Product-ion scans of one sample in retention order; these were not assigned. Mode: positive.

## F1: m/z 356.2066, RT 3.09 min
70.0216 16
84.0041 24
84.0413 23
86.0572 100
110.0359 22
112.0528 8
120.0480 27
129.0334 9
129.0705 33
130.0333 12
132.0694 21
136.0450 8
141.0356 9
155.0538 10
170.0328 10
195.1230 10
197.1044 60
198.1089 9
252.0867 8
336.1097 9
354.1207 18
354.1602 14

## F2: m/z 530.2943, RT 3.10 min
70.0223 10
120.0473 8
127.0544 33
128.0575 3
155.0530 46
156.0557 5
183.1241 5
217.1121 4
229.1344 100
230.1376 16
245.1094 2
274.1386 3
284.1237 8
302.1356 5
376.2133 3

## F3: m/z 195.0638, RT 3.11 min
69.0021 3
83.0205 7
109.0042 3
110.0359 26
123.0098 16
135.0607 2
138.0354 100
139.0391 6
149.0803 2
150.0872 3
150.9402 2
195.0646 27

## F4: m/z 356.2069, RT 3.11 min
70.0229 15
84.0045 31
84.0402 10
86.0569 100
87.0607 6
110.0355 12
120.0466 18
129.0336 9
129.0712 16
130.0332 8
132.0712 23
136.0447 7
141.0343 7
147.0149 7
152.0780 5
175.0931 6
195.1259 8
197.1049 59
198.1077 9
199.0636 5
354.1239 9
354.1581 9

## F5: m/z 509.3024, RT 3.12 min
70.0223 43
84.0415 19
86.0571 51
110.0362 30
120.0471 100
127.0549 18
129.0707 44
136.0449 49
152.0786 15
155.0530 67
156.0498 19
159.0641 17
183.1238 76
197.1049 18
211.1236 30
217.1124 25
229.1338 43
240.1515 27
244.1463 21
263.1221 15
284.1251 20
285.1767 15

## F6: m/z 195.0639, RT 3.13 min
83.0197 4
109.0047 7
110.0362 25
123.0101 16
132.9262 2
135.0607 3
136.0428 2
138.0356 100
139.0391 6
150.9409 2
154.0443 4
177.1126 2
195.0644 25

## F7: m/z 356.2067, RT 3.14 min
70.0220 21
84.0040 19
84.0410 26
86.0573 100
110.0357 48
120.0468 61
129.0704 37
130.0340 20
132.0700 22
146.0303 16
156.0488 14
160.0503 13
163.0959 21
170.0329 13
195.1251 20
197.1067 50
296.1178 14
312.1126 14
336.1108 14
340.1465 15
354.1261 27
354.1600 23

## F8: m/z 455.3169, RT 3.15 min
70.0223 19
84.0407 6
86.0572 33
110.0362 16
120.0476 16
129.0709 17
136.0442 5
156.0480 5
169.1064 6
183.1243 100
184.1273 15
197.1030 5
199.1581 5
211.1219 51
212.1245 9
229.1338 12
245.1671 16
263.1208 7
342.2269 25
343.2278 7
453.2046 5
455.3179 5

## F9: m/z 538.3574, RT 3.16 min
70.0226 15
84.0411 3
86.0567 14
110.0362 6
120.0475 16
126.0224 3
129.0705 8
136.0441 7
159.0631 3
169.1071 17
183.1246 47
184.1278 6
197.1048 11
211.1226 64
212.1250 11
215.1176 19
229.1345 100
230.1379 15
292.1869 3
310.1992 12
328.2100 5
538.3576 7

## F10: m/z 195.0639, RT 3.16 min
69.0013 2
83.0205 6
109.0039 5
110.0364 26
111.0208 2
123.0098 17
127.0074 3
135.0617 4
138.0354 100
139.0385 4
150.0850 2
150.9406 2
154.0438 4
177.1121 2
195.0639 31

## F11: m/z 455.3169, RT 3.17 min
70.0224 26
84.0411 15
86.0571 45
110.0358 16
120.0472 25
129.0701 23
130.0331 6
136.0453 9
159.0646 6
169.1070 9
175.0931 6
183.1243 100
184.1270 16
197.1060 8
199.1567 11
211.1225 55
212.1254 7
229.1353 20
245.1672 15
263.1226 10
342.2257 23
360.1807 9

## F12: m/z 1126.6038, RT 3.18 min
155.0537 2
183.1251 4
217.1124 3
226.1344 2
244.1472 12
252.1163 3
337.2115 27
338.2149 5
365.2086 27
366.2114 5
372.1460 7
399.1951 5
454.2962 5
491.2263 3
519.2218 6
581.3432 3
608.3772 25
609.3769 8
673.2991 7
674.3024 2
852.5031 3
1126.6023 100

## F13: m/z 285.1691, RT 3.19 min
91.0164 24
93.0325 27
105.0333 49
119.0530 24
129.0371 21
131.0535 38
141.0397 22
143.0552 27
145.0718 50
155.0567 26
157.0733 37
159.0891 28
168.0665 18
169.0738 40
171.0899 25
183.0918 100
191.0836 19
197.1090 46
211.1252 35
229.1003 19
239.1604 51
285.1697 25

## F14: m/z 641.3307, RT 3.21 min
70.0225 17
86.0572 9
120.0474 50
129.0701 7
181.0719 9
183.1245 100
184.1276 12
189.0992 8
209.0699 8
211.1219 23
217.1125 14
219.1272 9
245.1093 14
286.1608 46
287.1638 8
328.1536 7
330.2052 25
425.2119 11
433.2360 10
453.2075 9
538.3007 13
638.3521 8

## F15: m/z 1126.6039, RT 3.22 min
183.1246 8
211.1235 5
229.1344 9
244.1464 11
245.1083 5
286.1601 7
337.2111 24
338.2145 6
360.1812 13
365.2098 29
366.2122 5
372.1469 6
454.2969 5
538.2989 5
566.2954 6
608.3789 26
609.3399 6
609.3783 11
673.3043 6
1123.6282 5
1124.6354 6
1126.6013 100

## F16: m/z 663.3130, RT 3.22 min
70.0225 5
86.0571 6
110.0359 5
120.0471 10
129.0710 9
136.0446 5
155.0532 6
183.1249 10
197.1045 5
211.1220 6
217.1115 5
229.1345 8
244.1094 4
245.1097 4
263.1199 5
326.1948 6
493.2066 3
560.2822 14
561.2844 4
606.2901 7
661.3383 4
663.3121 100

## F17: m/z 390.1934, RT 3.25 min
70.0238 7
84.0047 8
84.0411 7
86.0571 30
110.0354 10
120.0475 100
121.0521 8
129.0709 7
130.0331 6
132.0698 6
136.0448 5
152.0431 5
166.0600 11
186.0665 11
195.0636 4
197.1045 6
204.0788 7
231.0927 23
232.0930 5
279.1539 6
363.1796 4
388.1797 4

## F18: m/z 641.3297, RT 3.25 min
70.0220 30
86.0567 48
110.0366 24
120.0478 77
129.0702 48
136.0441 39
155.0533 23
156.0476 18
159.0639 25
183.1245 100
197.1054 20
211.1223 46
217.1121 23
229.1346 35
244.1104 24
245.1101 23
263.1231 20
286.1600 35
326.1961 25
360.1795 17
439.2845 16
639.3491 21

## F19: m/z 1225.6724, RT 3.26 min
136.0447 2
183.1250 2
217.1123 7
244.1473 6
245.1098 2
252.1164 2
337.2117 17
338.2166 4
365.2082 21
366.2126 3
399.1948 3
454.2979 4
471.2196 5
581.3430 2
590.2967 3
608.3768 28
609.3767 9
610.3478 2
618.2932 4
852.5029 5
853.5041 2
1225.6703 100

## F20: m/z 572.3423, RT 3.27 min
70.0224 41
86.0568 14
110.0363 12
120.0471 38
126.0227 19
129.0707 15
169.1071 49
183.1236 19
195.0898 13
197.1048 39
211.1219 18
217.1128 44
229.1349 14
245.1104 30
263.1216 100
264.1248 16
279.1543 22
360.1811 69
361.1841 17
376.2134 39
473.2707 99
474.2741 35

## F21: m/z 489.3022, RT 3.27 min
70.0224 21
86.0573 17
110.0359 4
120.0474 55
121.0506 5
129.0712 5
159.0632 6
170.0339 4
183.1243 100
184.1277 15
211.1223 41
212.1255 6
217.1120 53
218.1157 9
229.1346 5
245.1093 36
245.1666 15
246.1114 8
342.2274 22
343.2303 6
358.2016 6
489.3013 6

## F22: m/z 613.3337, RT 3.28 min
70.0225 17
86.0566 19
120.0475 41
129.0701 100
136.0446 84
155.0531 23
183.1243 33
211.1223 18
217.1120 53
226.1347 19
229.1355 16
244.1120 16
244.1467 57
245.1080 22
337.2128 34
339.1919 40
365.2083 31
468.2585 19
486.2654 41
608.3783 64
609.3774 19
611.2598 15

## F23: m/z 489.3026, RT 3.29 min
70.0223 25
86.0568 21
110.0358 4
116.0370 3
120.0472 57
121.0506 6
159.0635 4
183.1241 100
184.1275 14
211.1219 37
212.1249 6
217.1123 42
218.1150 8
229.1332 5
245.1093 34
245.1674 15
246.1120 8
342.2270 20
343.2311 6
358.2012 5
376.2128 3
489.3026 6

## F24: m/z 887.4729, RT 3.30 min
120.0472 6
155.0529 8
183.1243 10
211.1231 9
217.1137 6
233.1090 9
252.1164 9
261.1053 11
326.1939 7
337.2118 42
338.2159 8
365.2079 59
366.2119 11
480.2772 63
481.2795 17
512.2835 6
562.2643 6
627.3526 11
744.4119 8
772.4075 16
773.4105 6
887.4720 100

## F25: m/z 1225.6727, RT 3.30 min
70.0214 4
163.0105 12
217.1116 10
244.1115 5
244.1472 8
245.1067 4
326.1962 7
337.2142 14
344.1713 4
365.2081 22
366.2116 7
367.1174 9
399.1920 5
471.2134 4
489.3064 4
608.3783 23
609.3772 12
887.4789 5
1222.5544 5
1222.6263 5
1223.6552 4
1225.6687 100

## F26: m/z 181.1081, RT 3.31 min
83.0227 12
95.0227 11
98.9383 14
109.0409 9
111.0205 100
112.0253 8
115.0217 10
116.9536 11
123.0233 20
123.0592 8
124.0297 12
125.0377 16
135.0593 9
136.0439 8
137.0390 52
138.0484 12
139.0546 10
151.0573 14
152.0664 20
153.0728 8
165.0632 9
181.1088 12

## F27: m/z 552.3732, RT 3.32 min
70.0224 11
86.0570 6
126.0226 3
183.1242 40
184.1276 5
211.1221 49
212.1252 8
229.1344 100
230.1378 16
306.2035 4
324.2150 9
325.2194 2
342.2269 5
439.2849 4
552.3732 7

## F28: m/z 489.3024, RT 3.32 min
70.0226 24
86.0570 26
110.0353 5
116.0368 9
120.0475 66
121.0507 6
129.0705 6
130.0328 5
183.1242 100
184.1276 15
211.1222 39
217.1120 52
218.1147 10
229.1337 8
231.0927 6
245.1094 37
245.1669 15
246.1122 8
342.2271 19
343.2290 6
358.2014 5
489.3015 7

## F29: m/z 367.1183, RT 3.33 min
84.0418 3
86.0560 2
88.9995 3
110.0356 3
116.9998 9
120.0473 3
129.0706 2
130.0330 2
135.0130 25
144.0499 3
144.9990 21
146.0314 9
159.0631 4
163.0116 100
164.0147 12
188.0459 15

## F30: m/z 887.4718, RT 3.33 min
120.0475 8
155.0532 8
183.1242 14
211.1223 15
229.1347 12
233.1085 9
245.1090 8
252.1161 8
261.1064 11
326.1954 7
337.2117 44
338.2151 8
365.2089 63
366.2111 12
480.2773 68
481.2803 15
552.3726 9
627.3506 12
744.4097 9
772.4058 16
773.4090 7
887.4719 100

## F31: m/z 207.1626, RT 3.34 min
82.0244 2
94.0268 4
107.0249 5
108.0318 3
109.0411 3
111.0093 2
118.0323 2
121.0426 5
122.0508 73
123.0572 12
132.0483 2
134.0648 6
135.0613 14
149.0778 16
150.0862 21
163.0951 6
164.1029 13
165.1117 100
166.1145 6
177.1129 12
192.1375 11
207.1630 36

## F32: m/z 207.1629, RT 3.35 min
94.0273 8
106.0288 3
107.0241 6
118.0309 6
121.0429 5
122.0274 3
122.0508 70
123.0577 15
134.0641 7
135.0603 15
146.0308 4
149.0780 24
150.0856 20
151.0918 3
162.0624 4
163.0950 5
164.1033 12
165.1114 100
166.1137 5
177.1130 14
192.1379 9
207.1632 35

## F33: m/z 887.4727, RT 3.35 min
136.0444 7
155.0543 12
183.1247 19
211.1223 18
229.1341 25
233.1085 15
245.1116 12
252.1166 10
261.1065 16
326.1955 9
337.2119 46
338.2145 9
365.2088 62
366.2108 11
383.2193 12
480.2769 63
481.2821 13
552.3734 21
627.3523 15
744.4185 8
772.4067 14
887.4707 100

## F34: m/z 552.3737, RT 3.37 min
70.0223 13
86.0571 8
126.0224 3
183.1243 43
184.1276 5
211.1220 47
212.1255 7
229.1344 100
230.1378 15
306.2037 4
324.2151 8
325.2179 2
342.2268 4
439.2847 3
552.3732 6

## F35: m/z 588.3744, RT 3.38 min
70.0224 14
86.0572 21
120.0473 26
183.1244 78
184.1273 9
199.1572 12
211.1222 67
212.1251 10
217.1122 71
218.1159 12
227.1553 8
231.1507 15
245.1096 100
246.1128 17
324.2159 16
342.2268 17
358.2015 42
359.2056 13
441.3004 13
443.2946 11
471.2914 16
588.3739 16

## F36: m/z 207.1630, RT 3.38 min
82.0250 4
93.0202 4
94.0272 9
118.0315 4
121.0418 8
122.0507 74
123.0567 12
134.0288 6
134.0640 6
135.0605 16
136.0699 4
146.0310 4
149.0783 23
150.0859 28
162.0626 6
163.0955 7
164.1036 11
165.1113 100
166.1159 7
177.1125 13
192.1375 8
207.1635 36

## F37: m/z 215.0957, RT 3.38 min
83.0197 11
98.9383 12
103.0185 27
105.0341 100
109.0410 37
111.0202 98
128.0318 9
132.0480 9
132.9272 9
137.0390 28
146.0641 8
149.0399 9
150.9398 9
161.0412 9
170.0697 8
171.0641 8
172.0547 15
187.0981 9
199.0622 19
200.0492 16
213.0787 9
215.0955 21

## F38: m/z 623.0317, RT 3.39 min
120.0477 5
183.1242 16
211.1221 12
229.1349 49
230.1375 7
282.1654 14
289.9288 8
331.9428 12
351.9490 9
373.9552 5
393.9624 24
413.9705 14
415.9653 14
439.2859 5
455.9824 18
457.9786 6
475.9893 22
477.9849 37
540.0030 100
541.0069 9
558.0153 29
623.0322 81

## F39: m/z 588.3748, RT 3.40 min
70.0225 16
86.0571 25
120.0475 31
183.1242 74
184.1283 9
199.1571 14
211.1223 65
212.1256 10
217.1122 72
218.1158 12
227.1551 9
231.1504 19
245.1097 100
246.1133 19
324.2156 19
342.2264 8
358.2022 45
359.2056 12
441.3006 12
443.2958 11
471.2910 16
588.3740 17

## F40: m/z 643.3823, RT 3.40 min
70.0223 10
120.0472 10
127.0542 28
155.0531 62
183.1242 100
184.1274 13
211.1224 69
212.1247 9
217.1121 14
229.1342 11
245.1096 10
245.1676 16
274.1387 9
284.1241 23
302.1357 13
342.2271 86
343.2303 20
371.1985 10
399.1941 13
484.2881 10
512.2827 8
643.3810 8

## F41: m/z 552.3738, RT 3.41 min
70.0223 11
86.0572 10
110.0359 2
120.0468 3
126.0233 3
136.0445 2
150.0618 2
183.1239 39
184.1262 5
211.1220 47
212.1251 8
229.1346 100
230.1383 14
306.2040 4
324.2151 9
325.2194 2
342.2257 4
439.2855 3
552.3724 7

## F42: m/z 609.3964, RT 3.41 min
70.0221 16
84.0410 4
86.0573 9
110.0362 4
120.0482 10
129.0703 8
136.0440 4
143.0879 8
155.0539 4
171.0864 8
183.1237 36
184.1257 4
211.1226 12
229.1342 100
230.1375 16
244.1116 7
268.1489 28
269.1512 4
353.2419 7
381.2406 6
439.2837 5
607.3000 4

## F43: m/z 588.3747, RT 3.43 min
70.0224 20
86.0572 32
120.0473 39
183.1244 80
184.1277 9
199.1577 13
211.1222 80
212.1247 12
217.1120 78
218.1164 12
229.1349 15
231.1503 20
245.1097 100
246.1132 20
263.1221 21
324.2155 20
358.2018 41
359.2046 13
441.3010 14
443.2964 10
471.2922 15
588.3743 17

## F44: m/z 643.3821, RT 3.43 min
70.0226 9
86.0571 8
120.0473 14
127.0543 31
155.0528 61
183.1242 100
184.1278 11
211.1222 73
212.1252 9
217.1122 15
229.1337 10
245.1108 10
245.1667 17
274.1385 7
284.1234 23
302.1360 14
342.2272 80
343.2301 18
371.1987 9
399.1939 15
484.2863 9
512.2823 7

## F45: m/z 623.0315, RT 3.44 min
120.0475 4
183.1243 5
229.1345 8
269.9195 5
289.9291 8
290.9124 4
331.9420 13
351.9496 9
353.9447 4
373.9550 5
393.9626 24
395.9601 4
413.9700 15
415.9648 12
455.9821 21
457.9789 6
475.9890 22
477.9851 34
540.0037 100
541.0057 10
558.0148 34
623.0315 79

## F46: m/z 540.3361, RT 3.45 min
86.0571 100
87.0608 6
110.0369 4
120.0477 7
129.0708 5
132.0697 5
136.0445 3
155.0529 8
183.0505 7
183.1240 3
184.1438 3
191.0469 3
199.1573 14
227.1547 5
245.1669 25
246.1718 5
268.1487 13
269.1513 3
296.1448 16
297.1479 6
381.2408 6
409.2364 5

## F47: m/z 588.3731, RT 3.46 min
70.0224 26
86.0570 29
120.0471 39
183.1241 89
184.1289 13
199.1562 11
211.1220 100
212.1260 12
217.1124 65
218.1143 11
229.1339 45
231.1510 15
245.1093 82
246.1133 15
263.1217 97
264.1248 14
324.2139 21
358.2016 40
376.2118 10
471.2893 11
586.3570 11
588.3729 11

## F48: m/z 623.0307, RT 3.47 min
229.1352 6
269.9202 4
289.9284 7
290.9142 5
291.9237 4
329.9444 5
331.9411 11
333.9364 4
351.9500 9
353.9452 5
393.9621 25
395.9584 5
413.9697 14
415.9658 12
455.9816 20
457.9793 6
475.9886 23
477.9845 38
540.0035 100
541.0067 11
558.0148 30
623.0317 77

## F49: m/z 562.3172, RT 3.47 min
70.0237 5
86.0570 7
110.0354 7
120.0481 8
129.0701 5
136.0453 4
159.0634 9
183.1246 6
207.0905 5
211.1231 5
229.1323 4
245.1073 4
284.1439 5
290.1313 7
318.1295 6
336.1417 36
337.1447 7
403.2240 8
431.2192 4
449.2313 81
450.2331 22
562.3198 100

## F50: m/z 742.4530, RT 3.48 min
127.0544 20
155.0532 50
183.1242 79
211.1221 100
212.1256 13
217.1124 13
231.1502 33
245.1095 14
284.1239 26
302.1354 23
324.2155 42
370.2030 12
371.1992 16
399.1943 27
441.3003 83
442.3039 24
484.2873 26
512.2829 29
597.3743 17
625.3705 29
626.3725 14
742.4520 33

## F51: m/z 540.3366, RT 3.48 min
70.0223 8
86.0571 100
87.0604 8
110.0368 8
120.0471 10
129.0707 9
132.0710 6
155.0530 8
183.0530 8
183.1245 7
184.1447 8
199.1573 18
211.1218 6
227.1555 6
229.1358 8
245.1658 22
246.1703 6
268.1491 13
296.1456 24
331.1782 5
381.2413 9
409.2362 9

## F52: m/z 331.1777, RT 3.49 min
91.0164 10
105.0348 13
123.0113 10
129.0379 8
131.0527 10
137.0283 29
138.0966 9
145.0719 13
147.0145 100
148.0174 8
157.0723 9
161.0330 24
171.0902 8
185.0724 8
197.0726 10
201.0670 8
213.0698 12
237.1056 9
251.1259 8
253.1408 8
295.1532 12
331.1779 60

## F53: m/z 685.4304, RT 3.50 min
70.0226 10
86.0569 10
120.0476 8
183.1242 77
184.1277 9
211.1217 100
212.1253 11
217.1121 41
218.1148 7
231.1501 29
245.1102 63
246.1125 10
324.2157 37
325.2179 10
342.1687 23
358.2023 8
427.2617 7
441.3000 48
442.3048 15
455.2595 23
568.3476 11
685.4290 21

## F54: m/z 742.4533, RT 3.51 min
127.0544 21
155.0531 51
183.1243 83
211.1222 100
212.1256 13
217.1120 12
231.1504 31
245.1098 14
284.1242 27
302.1359 24
324.2156 38
370.2028 11
371.1991 16
399.1940 26
441.3007 72
442.3040 21
484.2875 24
512.2834 25
597.3749 14
625.3708 24
626.3741 12
742.4524 26

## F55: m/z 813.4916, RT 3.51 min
86.0568 12
183.1243 58
211.1222 78
217.1123 41
226.0983 46
231.1500 29
245.1095 19
324.2166 39
345.1815 47
373.1768 17
441.2437 13
441.3011 100
442.2401 17
442.3049 27
470.2373 25
555.3270 18
583.3225 36
584.3254 16
668.4156 15
696.4086 32
697.4127 14
813.4902 47

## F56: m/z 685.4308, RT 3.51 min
70.0221 12
86.0570 16
120.0475 16
129.0702 11
183.1244 87
211.1219 100
212.1249 12
217.1129 40
229.1347 25
231.1502 28
245.1096 59
246.1131 12
263.1212 13
324.2158 40
342.1703 29
360.1808 27
427.2642 10
441.2993 45
442.3018 14
455.2596 22
568.3474 12
685.4303 15

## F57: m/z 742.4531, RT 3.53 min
127.0542 22
155.0531 50
183.1242 82
184.1277 10
211.1223 100
212.1254 12
217.1121 13
231.1505 33
245.1103 14
284.1237 26
302.1359 22
324.2152 37
370.2024 12
371.1993 15
399.1941 26
441.3004 70
442.3040 21
484.2873 23
512.2835 23
597.3766 15
625.3702 24
742.4529 24

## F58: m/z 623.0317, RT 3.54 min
287.9327 4
289.9274 7
290.9135 4
291.9229 4
329.1636 4
329.9459 4
331.9399 11
333.9395 4
351.9485 8
353.9447 4
373.9551 4
393.9626 23
413.9696 13
415.9655 14
455.9818 20
457.9776 5
475.9895 22
477.9844 37
540.0033 100
541.0065 9
558.0143 29
623.0312 75

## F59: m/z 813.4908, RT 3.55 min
70.0230 27
86.0571 34
120.0460 27
129.0703 23
183.1242 91
197.1056 36
211.1219 100
217.1120 43
226.0983 33
229.1343 40
295.1515 28
324.2167 39
329.1653 54
345.1812 46
360.1826 41
441.3008 76
470.2328 26
491.2820 49
560.3031 34
583.3204 28
631.3455 37
813.4905 31

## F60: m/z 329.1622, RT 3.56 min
105.0337 10
119.0519 12
123.0112 22
129.0379 11
131.0538 14
137.0287 42
143.0553 11
145.0712 14
147.0142 24
147.0513 10
157.0730 12
161.0318 23
213.0690 16
233.0761 14
235.0921 14
237.1080 16
249.1086 17
251.0887 12
267.1209 12
275.1266 12
293.1380 23
329.1618 100

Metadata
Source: Paenibacillus
Mass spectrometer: impact HD
Sample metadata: material: bacterial culture extract; medium: Nutrient Broth; time: 96 h; treatment: coffee extract
Data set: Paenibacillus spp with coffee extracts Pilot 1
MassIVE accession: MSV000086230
